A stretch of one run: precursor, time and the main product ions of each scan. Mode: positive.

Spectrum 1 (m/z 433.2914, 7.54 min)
123.0413,17
125.0199,19
179.0682,5
193.1985,5
260.2098,8
303.2287,100
304.2293,13
345.2388,7
415.2738,5
433.2915,18

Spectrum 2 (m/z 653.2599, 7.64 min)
139.0711,25
218.9998,25
313.1878,31
377.2186,33
455.3565,26
562.2277,37
563.2050,25
566.2497,100
567.2506,96
579.2222,30
587.3327,25
593.2456,67
593.2942,25
594.2264,29
621.2515,25
622.2369,25
625.2606,75
635.2691,25
651.3302,34
651.4012,34
651.4911,26
653.2589,77

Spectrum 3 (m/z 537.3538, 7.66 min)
149.1345,3
173.0851,3
179.0396,3
185.1355,3
200.9598,3
231.1353,5
232.1382,3
262.9275,4
269.1991,4
310.9236,3
311.2149,3
333.1741,3
367.3372,3
381.1855,3
403.2872,3
411.2151,3
469.2679,3
477.3294,14
478.3420,7
479.3518,4
535.3423,3
537.3572,100

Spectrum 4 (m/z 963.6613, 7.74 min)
125.0944,13
308.1327,12
336.1812,12
407.2733,13
419.2403,16
423.4889,16
429.1476,13
493.3274,100
494.3330,36
495.3362,43
521.2955,15
538.3535,12
543.3111,13
565.7109,18
571.3150,12
622.2397,13
623.4218,13
635.2602,21
763.3247,13
891.5577,16
960.4968,21
961.5551,14

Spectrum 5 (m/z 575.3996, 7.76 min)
105.0730,11
107.0865,13
123.1213,15
125.1011,12
173.0771,12
179.0848,12
199.0571,13
231.1203,13
291.1405,14
299.1964,100
300.1986,40
301.2062,13
307.1230,18
323.1969,52
335.1967,13
337.2037,12
395.3689,14
437.2993,13
447.1382,12
468.1474,12
477.3076,13
493.3355,16

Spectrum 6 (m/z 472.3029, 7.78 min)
129.9872,4
135.1240,5
139.1088,5
159.1148,4
173.1349,5
179.0717,5
191.1711,4
197.1301,4
239.1463,4
270.2189,4
300.1057,4
315.2256,7
317.2370,5
375.2582,8
408.1378,5
412.2826,69
412.3449,5
413.2858,20
414.2800,5
435.2836,4
470.3275,4
472.3053,100

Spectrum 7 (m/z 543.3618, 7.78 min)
159.0019,33
161.1042,30
164.0655,27
182.0776,37
201.1631,30
217.1016,28
239.2355,27
255.1570,28
271.1062,33
310.8675,28
347.0175,25
374.1621,29
441.2916,32
472.3297,27
477.2893,53
483.3444,100
484.3401,57
485.3547,25
501.2630,26
506.2927,25
519.2035,25
543.3687,80

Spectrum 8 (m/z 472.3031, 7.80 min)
95.0938,12
107.0858,11
109.0990,12
157.1078,12
163.0754,21
170.1054,11
176.0775,12
177.1646,11
191.0692,12
191.1078,14
203.1813,11
243.2136,13
309.3254,14
312.1182,13
315.2285,19
367.1939,19
412.2820,100
413.2935,20
415.2933,12
435.2295,13
469.3154,16
472.3048,74

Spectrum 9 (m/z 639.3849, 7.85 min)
203.1283,7
239.0690,7
289.1539,8
300.1949,6
305.2084,19
333.2283,8
350.2191,7
351.2376,7
363.2024,6
367.1823,10
373.2122,7
375.2315,14
396.2874,7
578.3768,10
595.4126,7
621.3702,24
622.3834,13
637.2720,13
637.3525,7
637.3876,7
637.4261,13
639.3888,100

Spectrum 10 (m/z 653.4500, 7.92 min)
325.2098,11
349.2116,100
350.2157,21
351.2206,6
550.2613,4
566.2487,6
635.2556,6

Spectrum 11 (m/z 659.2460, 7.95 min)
109.1011,25
149.1003,18
157.1102,18
193.0853,18
205.0456,19
211.1114,18
211.1490,22
261.1747,18
319.1944,30
325.2110,29
329.2152,21
337.1683,37
339.2056,18
355.2179,21
371.2168,22
379.2603,20
387.2339,18
459.2472,30
539.1838,18
657.3414,23
657.3911,30
659.2473,100

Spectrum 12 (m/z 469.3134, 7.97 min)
95.0878,5
155.0811,6
159.0015,7
194.9312,6
207.0966,5
217.9964,7
261.1358,7
267.2006,6
299.1783,6
302.2117,6
319.1852,6
337.1886,6
340.2066,6
341.2095,7
343.1938,5
348.6758,7
365.1122,6
396.1879,5
427.1700,7
428.1743,6
432.3853,6
469.3123,100

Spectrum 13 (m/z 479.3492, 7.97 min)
135.0866,13
137.0995,14
226.0561,13
260.1750,12
271.1875,14
311.2299,13
319.2035,14
327.2329,100
328.2320,11
329.2292,16
336.1844,12
349.2707,12
354.2986,15
387.2820,12
399.3195,12
401.3823,12
406.2373,13
441.2236,12
461.1670,12
461.4149,12
477.2876,20
479.3522,65

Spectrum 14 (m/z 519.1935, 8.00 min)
104.1063,12
135.0453,19
137.0569,15
160.9778,11
181.0474,37
182.0526,24
203.1064,13
207.0627,18
214.1266,11
221.0782,16
229.1912,13
233.0792,10
243.0646,12
296.8632,11
300.1607,12
301.1479,10
315.1580,12
328.2268,12
364.2275,11
461.3475,15
479.3612,16
517.3287,100

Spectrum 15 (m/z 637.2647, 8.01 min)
168.1205,7
181.0506,14
226.9499,9
309.1026,7
349.2315,7
369.2125,21
501.2052,9
515.3113,12
559.2328,73
560.2380,33
561.2426,10
574.2244,9
588.2498,12
589.2617,9
591.2565,14
606.3109,7
619.2573,100
620.2678,31
621.2707,14
635.3235,9
635.4094,10
637.2568,12

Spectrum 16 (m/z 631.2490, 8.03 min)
220.0996,27
288.9170,50
293.1498,41
315.1981,32
325.1640,27
326.2153,35
349.2080,45
359.2200,40
361.1306,32
367.1880,33
419.0772,34
537.2279,80
538.2177,38
539.2318,43
555.2333,51
581.2177,70
582.2158,51
587.2615,42
588.2605,29
614.2332,38
629.3657,52
631.2524,100

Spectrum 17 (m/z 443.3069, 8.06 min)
90.9765,12
95.0878,11
105.0709,13
110.1114,11
114.0922,12
119.0851,11
126.0870,11
151.0727,12
194.0967,17
205.1012,11
220.9389,11
233.1244,11
250.1783,13
260.1559,12
268.2037,11
283.1388,13
298.2119,14
318.2248,11
330.2240,100
331.2274,14
332.2176,21
375.2276,11

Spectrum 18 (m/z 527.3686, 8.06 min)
123.1124,8
151.1167,7
174.0838,7
184.0699,8
200.9539,7
230.1892,8
237.1005,8
254.2926,6
336.3379,6
341.1619,6
353.2282,8
354.2314,7
361.2326,9
401.2888,8
405.2273,6
416.3112,6
441.2865,6
457.2863,7
459.2802,8
525.2693,6
525.3151,7
527.3735,100

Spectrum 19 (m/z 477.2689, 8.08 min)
114.0904,13
126.0912,4
149.1310,7
205.1057,5
256.0941,5
270.1068,4
327.2277,37
328.2336,5
364.1865,100
365.1877,31
366.1826,40
367.1796,11
475.3232,4

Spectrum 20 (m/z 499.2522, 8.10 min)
123.1189,6
129.9824,7
136.1226,7
147.1190,6
148.9982,10
161.0584,6
161.1392,8
210.9290,8
226.9520,15
327.0771,7
328.2262,7
340.1976,6
363.2476,6
368.1762,8
371.1915,7
373.2456,6
417.1758,7
429.2498,10
456.3504,9
483.3480,6
497.3485,6
499.2512,100

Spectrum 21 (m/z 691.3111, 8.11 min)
121.1045,15
217.1025,27
226.9453,14
272.9142,15
304.2183,19
310.0743,14
351.2709,15
360.2037,14
365.2683,18
373.2187,15
373.2841,20
400.9160,14
420.8878,17
443.1320,18
459.1734,15
539.1575,15
623.2596,26
624.2809,17
625.4851,19
642.1341,15
676.1825,16
691.3058,100

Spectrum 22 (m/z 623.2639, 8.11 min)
109.1009,16
164.9190,39
243.9368,18
327.1815,17
338.2420,18
339.2913,16
345.2603,26
365.2264,16
438.7566,20
443.1781,15
455.3518,17
485.3803,16
491.2646,17
503.3159,44
504.3120,31
539.2109,26
547.3436,38
587.9401,20
589.3307,16
620.3738,16
621.3865,35
623.2717,100

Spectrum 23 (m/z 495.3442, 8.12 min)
95.0820,88
97.1030,50
123.1174,93
137.1252,50
142.9346,50
147.1118,63
151.0376,100
158.9664,52
175.1502,88
231.1061,77
237.1280,50
243.0983,55
245.1038,60
245.1318,55
259.1703,55
321.1840,64
339.1965,60
425.3458,49
454.2950,60
475.3395,49
477.3432,77
479.3092,56

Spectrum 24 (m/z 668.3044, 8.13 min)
151.0729,16
178.1487,18
226.9428,16
259.9232,14
283.1182,16
310.1240,14
313.2084,35
349.2268,17
351.1522,14
351.2271,18
353.2350,19
375.2227,14
384.2106,14
394.8866,15
430.9181,21
466.1862,14
593.1838,14
602.3850,15
665.4530,14
666.3595,19
666.5217,14
668.3037,100

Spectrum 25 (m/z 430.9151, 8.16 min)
97.0778,54
155.0072,40
158.9640,60
161.1321,48
165.1662,54
177.1065,40
206.1133,43
216.8614,41
217.0784,44
226.9529,100
227.9551,48
259.1369,45
345.2036,46
345.2332,71
361.2068,44
363.1653,43
363.2139,40
364.2318,76
369.2741,43
371.2540,43
411.3610,46
429.3089,64

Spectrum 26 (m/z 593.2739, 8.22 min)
161.1013,4
163.1462,5
171.1423,4
181.9993,4
218.1580,4
286.1933,4
289.2280,4
367.0819,9
368.0806,4
440.8516,4
459.2122,4
516.2634,4
527.0587,4
533.2433,8
537.2413,5
553.2642,4
565.2665,4
577.2473,4
590.2347,4
591.2554,6
591.3369,5
593.2750,100

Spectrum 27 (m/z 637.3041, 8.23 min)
129.0560,11
143.1416,9
179.1138,11
226.9509,29
227.9589,11
282.1172,9
337.0223,14
393.0812,10
435.1829,13
491.7851,11
511.2248,10
525.1806,10
552.2750,41
579.2639,11
581.2443,100
582.2409,23
583.2346,13
591.2695,13
607.2499,12
634.3228,21
635.2731,13
635.3267,14

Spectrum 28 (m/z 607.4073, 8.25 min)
135.0024,8
155.0871,9
165.0944,10
169.1099,11
173.0221,10
200.9522,13
217.0925,11
225.0878,9
226.9458,9
279.1569,10
288.9170,10
290.2072,11
295.1808,9
316.1244,9
363.2136,9
466.2758,10
487.2151,10
516.3723,9
529.3140,9
550.2588,13
551.2737,9
607.4095,100

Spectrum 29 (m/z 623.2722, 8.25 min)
164.9195,24
187.1091,14
216.9254,13
247.0896,13
351.2180,13
353.1722,14
401.2470,15
473.1814,12
503.3169,14
504.3055,13
535.2462,17
545.2516,18
549.2502,25
553.1556,18
559.2416,27
563.3599,24
564.3719,13
591.2640,63
592.2645,23
621.2744,23
621.3842,26
623.2738,100

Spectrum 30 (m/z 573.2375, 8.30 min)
301.2087,12
421.2767,7
423.2524,25
424.2528,7
447.3221,6
491.3163,100
492.3180,32
493.3264,10
570.5392,5
571.2270,8
571.5491,5

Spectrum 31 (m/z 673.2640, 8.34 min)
197.1549,15
206.1238,18
212.0317,18
219.0585,16
226.9667,18
283.2048,16
321.2580,16
365.2075,15
388.2541,17
395.8950,19
413.1903,16
434.1623,16
521.2451,15
611.4492,15
642.2275,21
643.2759,16
657.4205,23
670.2966,20
670.4918,15
670.9297,15
671.5048,20
673.2662,100

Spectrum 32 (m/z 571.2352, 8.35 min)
155.1257,13
171.1241,14
182.0557,16
203.1803,13
205.1936,18
226.9585,15
249.1427,14
261.0876,14
269.0778,13
301.2120,27
371.1646,17
371.2375,18
423.2468,49
423.2762,24
491.3141,100
492.3151,45
493.3239,19
553.2191,14
554.4399,16
569.3959,16
569.5259,14
571.2304,57

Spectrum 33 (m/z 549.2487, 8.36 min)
151.1315,9
153.1370,9
157.1028,9
273.1414,9
281.1958,9
312.1142,9
461.2661,9
475.2490,9
476.2198,37
477.2278,22
478.2165,22
489.2264,9
503.2472,44
504.2458,14
505.2572,15
521.2517,49
522.2591,33
530.3727,13
531.2255,10
534.2458,10
535.2466,10
549.2509,100

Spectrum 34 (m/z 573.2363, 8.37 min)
124.0018,16
138.0287,12
147.0613,15
173.1348,16
184.0809,14
247.1116,13
259.1525,13
301.2166,19
327.2323,13
332.2447,15
367.1997,13
378.2496,18
421.2751,15
423.2458,12
439.2261,15
440.2174,13
491.3113,100
492.3148,53
493.3073,13
498.1973,16
528.2358,14
571.3581,14

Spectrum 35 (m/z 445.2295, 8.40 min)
98.9968,21
100.0769,18
166.0957,20
191.1820,25
223.0801,20
226.9431,28
244.1673,21
257.0679,18
269.0554,17
274.6929,34
289.2895,16
291.1237,25
317.2191,18
331.1973,18
361.1499,16
361.2520,15
377.2444,100
378.2332,14
399.3004,26
401.2914,15
410.2431,15
443.3121,18

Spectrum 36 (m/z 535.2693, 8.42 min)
150.1275,9
235.1312,8
249.1492,8
308.1850,9
337.1889,8
346.7315,10
369.1661,10
375.2826,10
398.3342,8
426.1016,8
465.3824,8
506.2311,12
515.2604,9
521.2681,8
531.2251,8
532.3357,9
532.3679,18
532.4196,14
533.2561,20
533.3347,8
533.4323,12
535.2721,100

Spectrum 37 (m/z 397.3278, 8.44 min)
95.0878,14
100.9867,22
137.0577,12
139.9996,17
155.9896,16
157.0977,12
195.1093,13
197.1355,13
224.0470,11
243.0736,16
249.1963,13
253.1515,10
264.0837,14
269.2216,11
283.2050,18
296.1467,11
327.2234,51
328.2414,15
336.2103,16
357.2457,11
395.2382,14
397.3245,100

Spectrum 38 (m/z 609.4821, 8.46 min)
161.0914,7
200.9528,14
205.0513,6
211.1114,6
226.9564,8
249.1461,8
294.1603,6
305.2539,6
327.2255,100
328.2311,10
340.2144,8
341.2099,11
362.4329,8
379.1829,8
390.3199,6
411.2148,6
447.1592,6
474.1735,6
513.3245,9
591.2509,11
591.4686,7
607.4075,11

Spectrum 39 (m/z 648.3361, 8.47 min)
117.0913,23
158.9615,14
197.1327,21
215.1674,18
242.9409,21
315.1367,19
323.2161,15
329.2477,13
345.2657,15
363.2404,13
368.2453,17
377.2058,20
525.1650,18
549.3444,17
573.3766,19
608.4221,17
609.6991,14
614.3665,20
645.4167,18
646.2411,20
646.4205,27
648.3381,100

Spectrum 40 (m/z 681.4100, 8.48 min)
106.0382,14
158.0747,12
206.9138,12
226.9481,15
273.2338,14
312.1531,11
327.2289,18
337.1821,11
351.2754,12
362.2477,12
369.1896,12
369.2393,12
378.1970,10
381.3100,14
413.2356,11
527.3161,11
544.8668,13
575.3423,11
589.3640,12
604.3796,15
679.4326,12
681.4168,100

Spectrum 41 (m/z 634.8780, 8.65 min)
122.1076,14
139.0710,13
149.0590,12
158.9603,25
177.1299,15
226.9501,100
227.9543,15
228.9620,15
267.1618,13
294.9287,12
329.1032,12
333.2173,11
346.2203,12
349.2115,13
353.2583,13
360.2310,12
361.2327,17
362.9242,13
513.3350,14
515.3101,12
567.3877,12
605.2911,11

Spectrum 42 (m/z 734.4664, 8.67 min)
107.0877,24
125.0965,23
175.2278,25
226.9510,60
246.1373,29
290.1669,25
293.1708,24
329.2112,24
350.1862,25
358.2194,23
474.2740,24
504.3272,33
634.3920,38
635.4006,23
652.4105,56
653.4113,42
666.3960,38
666.4293,29
684.4294,100
685.4449,70
717.4521,24
731.3732,23

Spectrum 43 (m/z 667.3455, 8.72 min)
123.0835,6
157.0675,7
179.0659,7
226.9560,7
277.2247,7
294.9318,6
336.9255,7
345.1669,100
346.1736,19
354.2498,7
362.9440,7
381.2079,6
390.1620,8
397.2264,6
399.1723,7
533.3292,9
533.3376,17
623.4160,7
631.4017,10
651.3994,7
664.4481,8
667.3422,35

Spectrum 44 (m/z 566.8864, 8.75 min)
125.9530,14
158.9651,47
159.9720,14
183.1129,14
210.0979,13
226.9510,100
227.9637,13
233.1491,14
239.9625,22
249.1621,14
285.2217,16
329.1578,13
341.2434,17
392.7618,13
403.2634,12
467.3601,17
528.3083,17
546.4241,16
550.3809,19
551.3806,16
564.3255,13
564.4230,20

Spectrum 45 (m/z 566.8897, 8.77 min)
97.0327,16
150.1329,12
158.9641,24
175.1495,15
197.1833,15
217.1957,11
226.9508,100
249.1624,13
251.1802,12
295.0936,13
310.9346,13
327.1574,14
347.2738,11
353.2331,15
362.9379,11
368.8954,11
440.2184,13
448.2552,12
520.1841,11
527.2733,12
530.3463,11
563.4993,11

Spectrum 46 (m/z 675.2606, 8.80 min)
107.9669,18
115.0757,17
158.9614,36
173.0692,16
200.9492,50
231.9257,17
265.9563,15
308.2234,19
313.9272,18
337.2620,16
339.0845,16
347.3061,17
362.9216,15
407.1436,37
409.1429,16
538.2893,17
548.2810,22
593.2993,18
627.4330,18
647.8557,18
653.3888,15
675.2654,100

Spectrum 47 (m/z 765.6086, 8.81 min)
200.9567,13
216.9341,13
226.9502,30
227.9483,14
249.1742,15
265.9595,13
357.2174,14
365.2684,14
401.9330,13
402.2965,31
405.9528,20
410.2466,12
421.3045,13
446.8939,13
461.3712,13
495.2428,13
495.3535,14
522.3044,15
538.3678,18
627.4629,13
724.9563,13
765.6068,100

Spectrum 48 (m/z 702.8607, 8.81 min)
158.9610,25
205.1082,13
226.9498,100
256.0921,16
283.1312,15
295.9480,13
315.1450,18
362.9340,18
363.9308,16
379.3197,18
383.2198,16
430.9182,15
437.1866,15
592.8582,13
631.4974,13
633.8000,14
634.9127,13
637.2778,36
638.2902,15
654.2488,14
660.2744,13
684.4916,14

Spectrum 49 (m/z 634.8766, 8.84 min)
129.0671,20
135.0008,18
158.9655,42
226.9503,100
227.9687,16
267.1383,17
294.9369,18
313.1547,16
329.1152,18
359.9242,22
362.9240,22
430.2763,16
430.9067,20
434.8915,15
514.3199,18
517.3182,40
517.3488,18
536.3689,16
586.2126,18
598.8904,18
631.4258,16
632.5097,17

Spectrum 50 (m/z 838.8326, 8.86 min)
158.9638,12
173.0768,13
226.9006,19
226.9479,18
227.9570,17
315.1375,14
393.2263,12
394.8777,12
405.9163,12
430.9119,100
435.3156,12
480.3591,13
488.8940,12
498.9081,34
499.9079,21
547.3582,15
566.8890,15
595.1809,12
637.2651,13
637.3004,15
772.9705,13
835.5953,16

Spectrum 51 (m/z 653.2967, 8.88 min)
226.9502,17
243.9441,12
246.9460,9
270.9750,9
290.1669,10
298.1728,12
312.1389,9
404.9074,9
482.2032,10
491.2301,10
553.2653,9
562.3036,10
565.2839,14
566.2892,100
567.2928,48
568.2998,20
593.2831,13
594.2638,11
621.2701,14
622.2813,9
651.3209,12
653.2948,41

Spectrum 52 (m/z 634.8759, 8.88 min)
102.9542,17
158.9642,31
164.9207,18
226.9520,100
276.1693,17
297.0415,20
307.1291,17
310.9937,19
353.0230,17
362.9240,43
368.8836,17
385.2841,17
429.0815,20
509.3870,17
515.3287,17
517.3199,33
517.4136,22
560.2809,17
595.0221,17
599.4139,18
632.4500,21
633.2999,20

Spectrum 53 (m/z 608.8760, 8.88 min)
185.0867,19
200.9497,81
201.9541,22
226.9469,17
232.9029,18
256.2230,24
293.1527,20
305.1255,23
336.7071,24
336.8240,20
336.9280,100
341.2065,21
348.1973,21
362.9245,22
401.9374,19
404.9200,33
575.3326,18
605.2673,21
606.2789,39
606.7154,26
607.2669,27
607.3011,19

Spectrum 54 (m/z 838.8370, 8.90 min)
158.9614,16
173.0796,15
216.9165,15
226.9478,65
294.9373,18
362.9278,100
362.9822,23
363.9291,17
412.2968,20
430.9164,57
431.9136,17
432.9130,18
495.3180,19
498.9159,20
524.4853,23
566.8804,20
634.3461,16
634.8525,17
638.2547,18
638.2840,18
721.9800,15
838.8412,16

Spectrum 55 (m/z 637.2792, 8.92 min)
158.9646,22
164.9178,25
166.9277,14
226.9494,100
228.9588,14
294.9390,11
304.1211,12
307.1376,14
335.2553,15
355.2583,12
362.9225,11
381.2159,12
407.9359,12
517.3298,43
518.3338,18
535.1860,12
566.2928,11
600.8072,12
605.2466,15
619.2888,12
634.4839,15
637.2794,59

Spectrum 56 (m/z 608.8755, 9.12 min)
139.0616,20
151.1069,17
156.1039,19
200.9521,100
201.9567,16
226.0203,18
226.9494,52
242.9215,18
242.9464,18
268.9506,18
300.2293,17
335.1528,15
344.1534,17
404.2904,15
413.2632,17
446.9149,17
447.4283,16
449.8438,15
481.3289,19
548.2764,16
589.4565,15
606.4365,16

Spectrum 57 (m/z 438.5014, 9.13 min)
158.9639,4
174.9567,4
200.9492,5
214.1642,3
214.2574,4
215.2519,4
216.9165,4
242.2879,5
253.0723,2
305.1529,2
347.1466,5
372.1700,4
392.9781,2
433.8141,3
435.8892,4
436.2757,3
438.5028,100

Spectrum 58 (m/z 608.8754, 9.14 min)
145.0960,12
174.9436,11
186.1195,11
198.9811,10
200.9518,100
204.0208,10
226.9523,13
246.0770,10
249.1554,11
268.9417,14
307.2214,9
336.9308,9
359.1816,9
378.9282,9
383.1731,10
490.2904,9
531.1745,12
533.3554,10
538.2385,12
543.3849,10
548.2903,12
607.2862,15

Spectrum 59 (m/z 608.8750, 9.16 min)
156.0869,8
158.9593,10
197.9807,9
200.9514,100
201.9600,12
226.9505,14
241.0862,10
256.1214,9
265.9571,10
281.1930,9
312.9415,11
336.9323,18
362.2631,12
378.9218,12
436.3725,8
491.3896,9
547.2437,11
548.3523,11
553.3174,9
605.3297,10
606.4047,10
607.3015,11

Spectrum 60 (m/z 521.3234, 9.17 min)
142.9385,43
144.9310,14
155.0617,8
160.9452,12
200.9607,12
211.2015,10
252.8672,9
274.8648,13
298.9108,12
299.0550,11
320.2930,5
343.2539,11
440.3183,8
451.3742,7
452.2558,18
479.1930,7
481.3345,9
487.3788,12
508.9341,6
519.1903,6
519.3898,9
521.3257,100

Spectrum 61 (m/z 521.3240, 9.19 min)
142.9367,57
143.1540,7
152.0433,12
159.1149,12
200.9516,13
226.9500,14
229.1734,7
250.9183,13
252.8703,9
315.1246,5
335.2557,7
361.9072,11
362.3541,10
393.2830,9
451.2571,22
451.3761,11
458.2627,12
479.3151,7
518.7869,11
519.3627,8
519.4094,12
521.3230,100

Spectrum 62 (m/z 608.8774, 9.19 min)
132.9904,12
158.9669,36
166.0985,15
200.9512,100
224.9809,13
226.2514,12
226.9531,22
252.8736,14
268.9347,13
303.9555,13
315.1352,12
325.1122,12
336.9236,44
343.2577,11
366.9258,12
394.3098,20
449.2584,12
456.1477,12
507.3326,12
509.3428,12
517.2604,14
550.2507,12

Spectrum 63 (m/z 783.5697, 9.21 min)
294.9370,4
378.9182,7
393.2976,100
394.2997,29
395.3041,11
409.2659,4
411.2387,5
413.2649,66
414.2675,22
415.2611,4

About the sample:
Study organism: Scleractinia
Acquired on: maXis
Preparation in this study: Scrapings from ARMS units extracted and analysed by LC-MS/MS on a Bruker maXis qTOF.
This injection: setting: coral reef with pH gradient, Papua New Guinea; method: maXis qTOF LC-MS; material: ARMS unit scrapings
Data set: Papua New Guinea pH gradient ARMS
